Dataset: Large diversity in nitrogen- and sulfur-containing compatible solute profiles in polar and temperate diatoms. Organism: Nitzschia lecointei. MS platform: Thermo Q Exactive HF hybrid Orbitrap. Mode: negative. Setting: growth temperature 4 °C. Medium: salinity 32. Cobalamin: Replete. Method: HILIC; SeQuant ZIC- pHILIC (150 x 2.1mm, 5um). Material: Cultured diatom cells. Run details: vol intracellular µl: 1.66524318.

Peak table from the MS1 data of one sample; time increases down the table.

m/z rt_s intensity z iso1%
112.998 5 7.3e5 - -
82.960 5 7.3e5 - -
88.003 5 7.3e5 - -
100.003 5 6.8e5 - -
112.039 5 6.7e5 - -
73.028 5 6.6e5 - -
100.039 5 5.3e5 - -
164.082 5 4.6e5 - -
118.917 5 4.5e5 - -
141.020 5 3.8e5 - -
103.003 5 2.8e5 - -
99.008 5 2.8e5 - -
109.998 5 2.4e5 - -
138.019 5 2.3e5 - -
98.955 5 1.9e5 - -
111.008 5 1.5e5 - -
127.003 5 1.4e5 - -
93.033 6 5.1e5 - -
112.003 6 4.9e5 - -
121.028 6 2.9e5 - -
228.070 6 2.6e5 - -
101.023 6 2.0e5 - -
208.043 6 1.2e5 - -
224.038 6 1.2e5 - -
233.154 6 7.7e4 - -
92.049 7 2.8e5 - -
148.112 7 1.7e5 - -
85.028 8 5.7e5 - -
87.044 9 3.0e5 - -
227.201 9 1.5e5 - -
118.040 10 7.2e5 - -
111.055 10 7.1e5 - -
148.051 10 7.0e5 - -
150.066 10 6.6e5 - -
157.015 10 6.0e5 - -
138.066 10 6.0e5 - -
96.056 10 5.1e5 - -
116.933 10 4.9e5 - -
227.527 10 1.9e5 - -
146.024 10 1.4e5 - -
169.098 10 1.1e5 - -
61.027 11 2.6e5 - -
227.524 11 2.1e5 - -
60.982 12 7.3e5 - -
61.017 12 5.5e5 - -
60.947 12 3.7e5 - -
60.974 12 1.5e5 - -
115.075 12 3.0e5 - -
165.019 12 2.7e5 - -
60.968 13 2.4e5 - -
277.145 13 9.3e4 - -
61.027 14 2.9e5 - -
61.004 14 2.3e5 - -
283.630 15 1.1e5 - -
60.967 16 6.5e5 - -
164.035 16 1.6e5 - -
120.056 17 6.6e5 - -
171.067 17 3.6e5 - -
146.072 17 2.4e5 - -
144.056 17 2.2e5 - -
198.078 17 2.2e5 - -
81.045 18 7.2e5 - -
82.029 18 6.6e5 - -
136.051 18 5.7e5 - -
110.035 18 5.4e5 - -
133.051 18 5.1e5 - -
123.055 18 5.0e5 - -
111.055 18 4.6e5 - -
95.024 18 4.1e5 - -
158.008 18 4.0e5 - -
157.051 18 4.0e5 - -
186.078 18 3.6e5 - -
65.997 18 3.5e5 - -
138.066 18 3.4e5 - -
159.067 18 3.4e5 - -
128.034 18 3.2e5 - -
108.056 18 3.2e5 - -
214.081 18 3.1e5 - -
122.035 18 2.8e5 - -
97.040 18 2.7e5 - -
177.078 18 2.6e5 - -
135.067 18 1.9e5 - -
162.078 18 1.9e5 - -
111.019 18 1.8e5 - -
190.073 18 9.0e4 - -
137.940 19 4.4e5 - -
137.035 19 8.2e4 - -
227.518 20 2.1e5 - -
138.910 21 2.1e5 - -
272.884 21 8.4e4 - -
89.023 22 1.2e5 - -
194.905 23 6.9e5 - -
117.018 23 5.2e5 - -
61.027 23 2.8e5 - -
60.957 23 2.7e5 - -
61.010 23 1.4e5 - -
60.869 26 4.6e5 - -
101.060 28 2.1e5 - -
227.513 28 2.0e5 - -
64.000 28 1.5e5 - -
195.905 28 1.2e5 - -
277.145 28 9.5e4 - -
283.637 28 9.1e4 - -
87.019 28 8.8e4 - -
60.978 29 2.3e5 - -
146.024 29 1.3e5 - -
89.023 32 1.5e5 - -
61.009 32 1.5e5 - -
60.869 33 4.1e5 - -
121.051 34 2.0e5 - -
239.140 35 9.2e4 - -
157.012 36 1.1e5 - -
61.003 37 2.2e5 - -
101.023 37 1.3e5 - -
168.049 37 9.0e4 - -
227.507 39 1.9e5 - -
137.940 41 5.1e5 - -
61.017 41 4.3e5 - -
60.957 41 2.9e5 - -
201.906 42 1.2e5 - -
60.869 44 4.7e5 - -
84.008 44 1.7e5 - -
169.098 45 1.3e5 - -
238.128 45 1.1e5 - -
164.035 46 1.6e5 - -
60.979 47 2.1e5 - -
227.501 49 1.9e5 - -
109.941 49 1.4e5 - -
167.057 51 1.0e5 - -
235.121 53 1.2e5 - -
123.055 54 6.9e5 - -
136.051 54 6.3e5 - -
121.051 54 5.5e5 - -
130.040 54 5.5e5 - -
110.035 54 5.1e5 - -
95.024 54 4.7e5 - -
99.019 54 4.3e5 - -
148.051 54 3.7e5 - -
339.904 55 2.9e5 - -
195.905 57 1.1e5 - -
61.017 58 4.4e5 - -
138.910 60 1.3e5 - -
72.992 60 1.3e5 - -
239.140 60 9.9e4 - -
120.056 61 6.0e5 - -
105.045 61 4.7e5 - -
133.051 61 3.0e5 - -
214.081 61 2.4e5 - -
162.067 61 1.3e5 - -
60.869 62 5.1e5 - -
148.051 64 2.3e5 - -
110.035 64 1.7e5 - -
64.000 64 1.4e5 - -
130.040 65 3.8e5 - -
157.051 65 2.5e5 - -
186.078 65 1.7e5 - -
107.024 65 1.7e5 - -
177.078 65 1.4e5 - -
175.062 65 1.3e5 - -
161.913 66 9.6e4 - -
61.027 67 3.2e5 - -
283.637 67 8.6e4 - -
141.001 68 1.7e5 - -
167.057 69 7.9e4 - -
60.973 70 1.3e5 - -
111.019 70 7.6e4 - -
61.009 71 1.8e5 - -
227.202 71 1.3e5 - -
125.035 71 8.7e4 - -
61.006 74 1.4e5 - -
89.023 75 1.3e5 - -
227.493 76 2.1e5 - -
92.024 77 7.0e5 - -
132.056 77 6.6e5 - -
145.051 77 5.8e5 - -
68.013 77 4.0e5 - -
123.055 77 3.6e5 - -
134.035 77 3.3e5 - -
136.051 77 3.0e5 - -
124.051 77 2.9e5 - -
99.019 77 2.3e5 - -
114.019 77 2.3e5 - -
138.066 77 2.2e5 - -
115.003 77 1.2e5 - -
121.051 78 3.6e5 - -
81.045 78 3.5e5 - -
163.062 78 2.4e5 - -
100.985 80 1.3e5 - -
213.074 83 1.9e5 - -
61.005 85 2.9e5 - -
61.009 86 1.3e5 - -
61.115 88 5.3e5 - -
226.054 88 3.2e5 - -
239.140 88 1.7e5 - -
293.178 88 9.5e4 - -
235.121 88 7.9e4 - -
283.637 89 8.4e4 - -
65.013 90 5.0e5 - -
146.965 91 3.9e5 - -
60.869 92 5.0e5 - -
61.027 92 2.9e5 - -
76.969 95 6.6e5 - -
95.024 95 1.6e5 - -
146.024 95 1.1e5 - -
60.957 96 3.1e5 - -
60.967 97 6.5e5 - -
265.148 98 3.4e5 - -
268.983 98 2.5e5 - -
157.012 98 8.7e4 - -
311.169 99 6.5e5 - -
325.185 99 5.1e5 - -
297.153 99 4.9e5 - -
64.000 99 1.6e5 - -
88.039 100 1.6e5 - -
339.200 100 1.2e5 - -
227.483 101 1.9e5 - -
60.869 102 4.9e5 - -
301.218 102 2.1e5 - -
277.145 103 3.4e5 - -
227.488 103 1.9e5 - -
239.140 103 1.1e5 - -
60.980 104 7.2e5 - -
253.218 104 2.1e5 - -
261.186 104 1.9e5 - -
273.186 104 1.8e5 - -
71.013 104 1.6e5 - -
371.077 104 1.2e5 - -
118.992 105 5.5e5 - -
145.051 105 4.4e5 - -
225.186 105 4.1e5 - -
105.045 105 3.5e5 - -
235.170 105 1.8e5 - -
293.176 106 5.3e5 - -
322.244 106 3.5e5 - -
295.192 106 2.0e5 - -
221.155 106 1.6e5 - -
201.149 106 1.3e5 - -
289.181 106 1.2e5 - -
269.213 107 4.8e5 - -
241.181 107 2.9e5 - -
68.013 107 2.3e5 - -
291.197 108 2.6e5 - -
187.134 108 2.1e5 - -
331.192 108 2.0e5 - -
223.170 108 1.8e5 - -
157.012 108 7.7e4 - -
185.154 109 5.4e5 - -
134.894 109 4.4e5 - -
271.228 109 3.2e5 - -
267.197 109 2.8e5 - -
61.027 109 2.5e5 - -
307.192 109 2.5e5 - -
297.171 109 2.0e5 - -
553.269 109 1.9e5 - -
597.236 109 1.2e5 - -
549.238 110 4.9e5 - -
247.134 110 2.5e5 - -
313.239 110 2.2e5 - -
265.181 110 2.0e5 - -
363.182 110 1.4e5 - -
335.223 111 3.2e5 - -
347.187 111 2.0e5 - -
136.891 111 1.1e5 - -
186.154 112 4.9e5 - -
315.254 112 3.3e5 - -
213.149 112 1.9e5 - -
221.082 112 2.8e5 - -
283.192 112 2.2e5 - -
233.118 112 1.2e5 - -
435.412 113 6.0e5 1 25
173.118 113 3.4e5 - -
84.008 113 1.9e5 - -
323.187 113 1.8e5 - -
281.176 113 1.4e5 - -
279.160 114 4.7e5 - -
243.197 114 3.0e5 - -
499.223 114 2.2e5 - -
221.118 114 1.6e5 - -
591.249 115 7.0e5 1 24
199.134 115 5.8e5 - -
60.869 115 4.7e5 - -
133.051 115 3.1e5 - -
365.197 115 3.1e5 - -
177.092 115 2.9e5 - -
353.234 115 2.0e5 - -
61.115 116 5.2e5 - -
61.002 117 6.5e5 - -
61.017 117 6.2e5 - -
327.218 117 2.8e5 - -
159.102 117 1.6e5 - -
207.102 118 1.9e5 - -
107.037 118 1.1e5 - -
87.008 118 1.0e5 - -
92.024 119 6.7e5 - -
283.155 119 5.5e5 - -
607.244 119 5.5e5 - -
136.051 119 3.7e5 - -
111.055 119 2.9e5 - -
185.027 119 1.8e5 - -
215.165 119 1.4e5 - -
162.078 119 1.4e5 - -
123.055 120 3.6e5 - -
207.012 120 1.7e5 - -
141.091 120 1.6e5 - -
100.985 120 1.4e5 - -
283.637 120 8.9e4 - -
351.218 121 4.0e5 1 28
60.973 121 1.3e5 - -
201.113 121 9.5e4 - -
169.098 121 8.4e4 - -
205.123 122 1.3e5 - -
145.051 122 6.6e5 - -
68.013 122 5.5e5 - -
65.997 122 4.7e5 - -
82.029 122 4.4e5 - -
81.045 122 4.2e5 - -
105.045 122 4.1e5 - -
110.035 122 3.5e5 - -
130.040 122 3.4e5 - -
118.040 122 3.3e5 - -
150.066 122 3.3e5 - -
95.024 122 2.7e5 - -
138.066 122 2.6e5 - -
163.062 122 2.6e5 - -
99.019 122 1.9e5 - -
96.056 122 1.4e5 - -
167.057 122 9.3e4 - -
295.155 123 1.7e5 - -
185.118 123 1.5e5 - -
193.087 123 1.3e5 - -
145.086 124 3.1e5 - -
227.480 124 2.0e5 - -
116.906 124 1.4e5 - -
187.097 124 1.1e5 - -
61.005 125 4.6e5 - -
61.004 125 4.4e5 - -
169.086 125 2.0e5 - -
71.013 126 1.8e5 - -
199.007 126 1.7e5 - -
183.102 126 1.3e5 - -
329.234 126 1.3e5 - -
100.985 126 1.0e5 - -
72.992 126 1.0e5 - -
180.033 127 4.4e5 - -
129.055 127 3.7e5 - -
60.957 127 3.3e5 - -
137.024 127 2.9e5 - -
179.034 127 2.6e5 - -
367.213 127 1.8e5 - -
181.087 127 1.6e5 - -
623.238 127 1.5e5 - -
381.192 128 1.5e5 - -
147.067 128 1.4e5 - -
61.017 129 6.8e5 - -
121.051 129 4.2e5 - -
120.056 129 3.9e5 - -
133.051 129 2.0e5 - -
242.176 130 4.7e5 - -
171.102 131 4.7e5 - -
98.024 131 3.8e5 - -
112.998 131 2.1e5 - -
89.042 131 1.6e5 - -
383.096 132 5.3e5 - -
239.129 132 2.4e5 - -
60.869 133 4.7e5 - -
138.019 134 2.2e5 - -
483.261 135 4.4e5 - -
115.003 135 1.2e5 - -
154.087 135 2.1e5 - -
214.081 136 2.6e5 - -
187.061 136 1.5e5 - -
187.134 137 1.5e5 - -
318.102 138 4.6e5 - -
131.070 138 4.2e5 - -
61.027 138 3.3e5 - -
61.036 138 3.0e5 - -
60.869 139 5.5e5 - -
135.944 139 3.8e5 - -
60.980 139 2.3e5 - -
169.008 139 1.8e5 - -
61.006 139 1.7e5 - -
239.140 139 1.2e5 - -
141.055 140 1.5e5 - -
135.044 141 3.0e5 - -
71.013 141 1.7e5 - -
277.145 141 1.2e5 - -
89.023 141 1.2e5 - -
87.008 141 9.1e4 - -
157.015 142 6.0e5 - -
183.102 142 3.6e5 - -
93.033 142 3.3e5 - -
163.076 142 2.0e5 - -
157.086 142 1.9e5 - -
155.071 145 1.8e5 - -
61.017 147 4.9e5 - -
151.039 147 1.7e5 - -
141.001 148 2.0e5 - -
61.010 148 1.4e5 - -
499.255 149 1.3e5 - -
99.925 149 9.7e4 - -
